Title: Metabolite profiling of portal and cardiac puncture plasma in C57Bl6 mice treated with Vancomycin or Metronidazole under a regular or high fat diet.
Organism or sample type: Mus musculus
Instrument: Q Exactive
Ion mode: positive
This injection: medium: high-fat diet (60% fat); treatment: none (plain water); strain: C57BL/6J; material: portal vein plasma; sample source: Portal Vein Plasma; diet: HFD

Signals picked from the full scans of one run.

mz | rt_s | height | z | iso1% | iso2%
229.153 | 621 | 3.0e6 | 1 | 11 | 1
100.075 | 622 | 1.9e5 | - | - | -
167.012 | 622 | 1.1e6 | - | - | -
113.107 | 623 | 3.3e5 | 1 | 8 | -
158.026 | 624 | 1.0e6 | - | - | -
163.132 | 625 | 6.9e5 | - | - | -
118.086 | 625 | 2.6e5 | - | - | -
139.122 | 625 | 2.4e5 | - | - | -
198.123 | 625 | 1.9e5 | 1 | 9 | -
132.101 | 626 | 2.1e5 | - | - | -
167.012 | 627 | 9.6e5 | - | - | -
167.012 | 630 | 1.0e6 | - | - | -
125.986 | 631 | 9.6e5 | - | - | -
171.148 | 632 | 5.8e5 | - | - | -
128.070 | 634 | 1.6e5 | - | - | -
104.106 | 636 | 3.9e5 | 1 | 8 | -
296.064 | 637 | 1.9e5 | 1 | 10 | 9
241.128 | 637 | 1.8e6 | 1 | 12 | -
167.012 | 637 | 1.0e6 | - | - | -
118.086 | 638 | 2.5e5 | - | - | -
121.068 | 638 | 2.8e5 | - | - | -
139.122 | 639 | 2.5e5 | - | - | -
171.148 | 640 | 5.7e5 | - | - | -
260.195 | 640 | 2.1e5 | - | - | -
117.138 | 641 | 1.7e5 | 1 | 9 | -
167.012 | 641 | 9.9e5 | - | - | -
171.148 | 641 | 6.3e5 | - | - | -
81.017 | 641 | 2.0e5 | - | - | -
171.148 | 643 | 5.6e5 | - | - | -
143.153 | 647 | 3.8e5 | - | - | -
171.148 | 648 | 5.8e5 | - | - | -
143.154 | 650 | 4.0e5 | - | - | -
167.012 | 650 | 9.2e5 | - | - | -
118.086 | 653 | 2.1e5 | - | - | -
167.012 | 653 | 9.6e5 | - | - | -
128.070 | 654 | 1.6e5 | - | - | -
171.148 | 655 | 5.6e5 | - | - | -
123.593 | 655 | 3.1e5 | - | - | -
246.179 | 656 | 1.7e6 | 1 | 12 | 1
123.594 | 657 | 3.7e5 | - | - | -
163.132 | 657 | 7.0e5 | - | - | -
135.101 | 657 | 2.3e5 | - | - | -
171.148 | 657 | 5.9e5 | - | - | -
205.154 | 659 | 4.9e5 | 1 | 10 | -
167.012 | 661 | 8.2e5 | - | - | -
163.132 | 661 | 6.9e5 | - | - | -
75.099 | 663 | 4.0e5 | - | - | -
167.012 | 664 | 9.2e5 | - | - | -
171.148 | 664 | 5.8e5 | - | - | -
484.274 | 665 | 1.7e5 | 1 | 25 | -
242.640 | 666 | 1.9e6 | 2 | 24 | -
79.021 | 667 | 3.0e6 | - | - | -
171.148 | 670 | 5.6e5 | - | - | -
185.076 | 672 | 1.6e5 | - | - | -
129.101 | 672 | 2.1e5 | - | - | -
171.148 | 674 | 5.6e5 | - | - | -
129.101 | 676 | 7.6e5 | - | - | -
125.985 | 678 | 8.6e5 | - | - | -
171.148 | 678 | 5.6e5 | - | - | -
135.101 | 678 | 2.1e5 | - | - | -
135.101 | 680 | 2.2e5 | - | - | -
214.646 | 680 | 3.7e5 | 2 | 21 | -
130.086 | 680 | 3.3e5 | 1 | 9 | -
125.986 | 680 | 8.6e5 | - | - | -
143.153 | 681 | 4.0e5 | - | - | -
128.070 | 682 | 1.6e5 | 1 | 6 | -
167.012 | 683 | 8.1e5 | - | - | -
100.111 | 683 | 2.1e5 | - | - | -
81.017 | 684 | 1.7e5 | - | - | -
167.012 | 685 | 8.3e5 | - | - | -
171.148 | 687 | 5.7e5 | - | - | -
79.021 | 689 | 3.0e6 | - | - | -
171.148 | 689 | 5.3e5 | - | - | -
179.127 | 691 | 2.3e6 | 2 | 18 | -
357.247 | 692 | 1.0e6 | 1 | 18 | -
167.012 | 692 | 7.6e5 | - | - | -
171.148 | 693 | 5.7e5 | - | - | -
128.070 | 693 | 1.5e5 | - | - | -
171.148 | 703 | 5.7e5 | - | - | -
143.153 | 703 | 3.6e5 | - | - | -
100.075 | 703 | 1.9e5 | - | - | -
167.012 | 705 | 7.5e5 | - | - | -
167.012 | 705 | 7.4e5 | - | - | -
185.127 | 706 | 4.6e5 | - | - | -
369.247 | 706 | 1.9e5 | 1 | 21 | -
167.012 | 707 | 7.8e5 | - | - | -
163.132 | 707 | 7.4e5 | - | - | -
167.012 | 710 | 7.6e5 | - | - | -
100.111 | 710 | 2.0e5 | - | - | -
79.021 | 713 | 2.7e6 | - | - | -
146.164 | 714 | 1.5e6 | - | - | -
102.127 | 716 | 1.0e6 | - | - | -
167.012 | 716 | 7.6e5 | - | - | -
171.148 | 716 | 5.4e5 | - | - | -
111.038 | 716 | 1.7e5 | - | - | -
167.012 | 719 | 8.0e5 | - | - | -
171.148 | 721 | 5.4e5 | - | - | -
84.959 | 721 | 1.9e5 | - | - | -
214.099 | 722 | 1.6e5 | - | - | -
102.127 | 723 | 1.0e6 | - | - | -
75.100 | 723 | 3.3e5 | - | - | -
122.546 | 723 | 1.6e5 | - | - | -
128.070 | 724 | 1.6e5 | - | - | -
79.021 | 726 | 2.9e6 | - | - | -
171.148 | 727 | 5.3e5 | - | - | -
79.021 | 730 | 3.0e6 | - | - | -
171.148 | 732 | 5.6e5 | - | - | -
167.012 | 735 | 7.2e5 | - | - | -
100.111 | 735 | 2.0e5 | - | - | -
79.021 | 737 | 2.9e6 | - | - | -
171.148 | 737 | 5.4e5 | - | - | -
128.070 | 737 | 1.6e5 | - | - | -
100.111 | 741 | 1.8e5 | - | - | -
167.012 | 741 | 8.0e5 | - | - | -
132.101 | 743 | 1.9e5 | - | - | -
171.148 | 743 | 5.7e5 | - | - | -
79.021 | 745 | 2.8e6 | - | - | -
135.101 | 745 | 2.4e5 | - | - | -
79.021 | 746 | 2.9e6 | - | - | -
79.021 | 749 | 2.7e6 | - | - | -
79.021 | 752 | 2.7e6 | - | - | -
79.021 | 754 | 2.5e6 | - | - | -
167.012 | 755 | 6.6e5 | - | - | -
102.127 | 756 | 9.4e5 | - | - | -
100.075 | 756 | 1.9e5 | 1 | 6 | -
171.148 | 758 | 5.1e5 | - | - | -
171.148 | 760 | 5.3e5 | - | - | -
167.012 | 761 | 7.2e5 | - | - | -
79.021 | 764 | 2.7e6 | - | - | -
167.012 | 764 | 7.0e5 | - | - | -
79.021 | 766 | 2.9e6 | - | - | -
102.127 | 766 | 9.5e5 | - | - | -
79.021 | 768 | 2.9e6 | - | - | -
171.148 | 769 | 5.4e5 | - | - | -
135.101 | 770 | 2.3e5 | - | - | -
79.021 | 773 | 2.7e6 | - | - | -
100.075 | 775 | 1.8e5 | - | - | -
279.684 | 775 | 4.4e5 | 2 | 30 | -
125.986 | 775 | 7.2e5 | - | - | -
79.021 | 777 | 2.7e6 | - | - | -
167.012 | 777 | 7.2e5 | - | - | -
79.021 | 779 | 2.5e6 | - | - | -
214.077 | 780 | 1.6e5 | - | - | -
100.075 | 781 | 1.8e5 | - | - | -
125.986 | 782 | 7.0e5 | - | - | -
167.012 | 782 | 6.9e5 | - | - | -
167.012 | 783 | 6.7e5 | - | - | -
132.101 | 787 | 1.8e5 | - | - | -
171.148 | 789 | 5.4e5 | - | - | -
163.132 | 791 | 7.0e5 | - | - | -
79.021 | 791 | 2.6e6 | - | - | -
167.012 | 794 | 6.0e5 | - | - | -
126.054 | 797 | 2.0e5 | - | - | -
79.021 | 798 | 2.5e6 | - | - | -
167.012 | 799 | 6.5e5 | - | - | -
79.021 | 800 | 2.4e6 | - | - | -
171.148 | 800 | 5.3e5 | - | - | -
135.101 | 803 | 2.5e5 | - | - | -
79.021 | 803 | 2.5e6 | - | - | -
79.021 | 804 | 2.3e6 | - | - | -
79.021 | 807 | 2.5e6 | - | - | -
163.132 | 807 | 7.1e5 | - | - | -
125.986 | 807 | 7.3e5 | - | - | -
79.021 | 809 | 2.3e6 | - | - | -
79.021 | 811 | 2.4e6 | - | - | -
214.099 | 814 | 1.6e5 | - | - | -
143.153 | 814 | 3.2e5 | - | - | -
79.021 | 816 | 2.5e6 | - | - | -
171.148 | 818 | 5.2e5 | - | - | -
167.012 | 820 | 6.4e5 | - | - | -
102.127 | 825 | 9.5e5 | - | - | -
167.012 | 826 | 6.9e5 | - | - | -
79.021 | 828 | 2.4e6 | - | - | -
100.075 | 828 | 1.8e5 | - | - | -
129.101 | 829 | 3.2e5 | - | - | -
171.148 | 830 | 4.7e5 | - | - | -
132.101 | 832 | 1.6e5 | - | - | -
125.986 | 836 | 7.2e5 | - | - | -
79.021 | 837 | 2.3e6 | - | - | -
171.148 | 837 | 5.3e5 | - | - | -
79.021 | 840 | 2.2e6 | - | - | -
79.021 | 843 | 2.1e6 | - | - | -
167.012 | 845 | 6.5e5 | - | - | -
143.153 | 846 | 3.3e5 | - | - | -
102.127 | 847 | 9.2e5 | - | - | -
100.075 | 849 | 1.7e5 | 1 | 4 | -
79.021 | 849 | 2.1e6 | - | - | -
79.021 | 852 | 2.2e6 | - | - | -
167.012 | 853 | 6.5e5 | - | - | -
79.021 | 855 | 2.1e6 | - | - | -
171.148 | 855 | 4.9e5 | - | - | -
79.021 | 855 | 2.2e6 | - | - | -
167.012 | 855 | 6.7e5 | - | - | -
171.148 | 857 | 4.6e5 | - | - | -
171.148 | 859 | 4.5e5 | - | - | -
100.075 | 859 | 1.7e5 | 1 | 7 | -
135.101 | 860 | 2.6e5 | - | - | -
79.021 | 861 | 2.1e6 | - | - | -
79.021 | 865 | 2.2e6 | - | - | -
102.127 | 865 | 9.0e5 | - | - | -
